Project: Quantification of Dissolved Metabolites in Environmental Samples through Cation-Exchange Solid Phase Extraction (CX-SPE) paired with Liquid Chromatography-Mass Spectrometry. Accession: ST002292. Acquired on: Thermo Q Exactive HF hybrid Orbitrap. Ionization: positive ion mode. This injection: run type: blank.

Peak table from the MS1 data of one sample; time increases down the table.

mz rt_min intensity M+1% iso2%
448.783 15.05 2.6e4 - -
313.996 15.05 2.0e4 - -
325.897 15.05 1.6e4 - -
98.985 15.05 1.5e4 - -
495.958 15.07 2.6e4 - -
420.877 15.07 2.1e4 - -
362.847 15.10 1.9e4 - -
276.975 15.10 1.8e4 - -
346.844 15.12 4.8e4 - -
412.816 15.12 2.2e4 - -
342.900 15.12 1.6e4 - -
239.923 15.12 1.4e4 - -
166.916 15.14 4.5e4 - -
308.848 15.14 1.7e4 - -
190.108 15.14 1.6e4 - -
532.439 15.14 1.5e4 - -
126.078 15.15 1.9e4 - -
142.004 15.15 1.5e4 - -
188.128 15.17 1.5e4 - -
562.808 15.17 1.4e4 - -
397.990 15.18 2.0e4 - -
376.008 15.20 5.3e4 - -
108.045 15.22 1.8e4 - -
112.062 15.23 5.6e4 - -
222.879 15.23 3.5e4 - -
120.056 15.23 2.6e4 - -
97.051 15.23 1.8e4 - -
393.291 15.23 1.5e4 - -
86.097 15.23 1.4e4 - -
220.887 15.25 3.9e4 - -
360.868 15.28 2.5e4 - -
154.086 15.30 1.4e4 - -
161.129 15.31 1.4e4 - -
105.045 15.33 4.7e4 - -
198.124 15.33 2.0e4 - -
329.280 15.33 1.4e4 - -
183.102 15.33 1.4e4 - -
405.200 15.35 4.7e4 - -
206.909 15.35 1.8e4 - -
179.064 15.35 1.5e4 - -
212.033 15.40 6.6e4 - -
498.855 15.40 1.6e4 - -
328.843 15.40 1.5e4 - -
105.045 15.46 4.6e4 - -
198.149 15.46 1.8e4 - -
542.820 15.46 1.5e4 - -
229.199 15.46 1.4e4 - -
126.078 15.48 1.8e4 - -
442.859 15.49 2.5e4 - -
193.095 15.49 2.2e4 - -
256.059 15.51 3.5e4 - -
156.949 15.51 1.7e4 - -
382.850 15.51 1.6e4 - -
256.264 15.51 1.5e4 - -
326.851 15.51 1.4e4 - -
464.993 15.53 1.6e4 - -
352.260 15.53 1.5e4 - -
245.079 15.54 1.9e4 - -
520.837 15.56 1.9e4 - -
137.071 15.56 1.5e4 - -
166.975 15.66 4.2e4 - -
105.045 15.71 5.7e4 - -
188.128 15.72 1.4e4 - -
213.094 15.74 2.0e4 - -
167.093 15.76 1.4e4 - -
384.221 15.85 1.5e4 - -
284.849 15.87 1.4e4 - -
393.291 16.12 1.4e4 - -
216.097 16.17 1.7e4 - -
391.961 16.17 1.5e4 - -
156.991 16.20 6.2e4 - -
158.986 16.20 2.7e4 - -
105.045 16.23 4.4e4 - -
164.971 16.23 2.4e4 - -
212.075 16.25 4.0e4 - -
200.968 16.25 2.4e4 - -
194.997 16.25 2.4e4 - -
210.930 16.25 2.1e4 - -
232.912 16.25 1.9e4 - -
186.953 16.26 2.7e4 - -
70.041 16.26 1.7e4 - -
181.170 16.26 1.4e4 - -
165.991 16.26 1.4e4 - -
115.964 16.28 2.4e4 - -
144.113 16.28 1.8e4 - -
97.051 16.28 1.4e4 - -
178.986 16.31 5.0e4 - -
230.917 16.31 4.7e4 - -
214.984 16.31 3.2e4 - -
216.979 16.31 1.4e4 - -
264.846 16.31 1.4e4 - -
209.013 16.33 2.3e4 - -
184.889 16.35 3.5e4 - -
162.907 16.35 1.8e4 - -
139.988 16.36 6.1e4 - -
169.002 16.36 1.4e4 - -
222.950 16.41 2.2e4 - -
105.045 16.43 4.0e4 - -
224.882 16.48 1.7e4 - -
292.036 16.54 2.1e4 - -
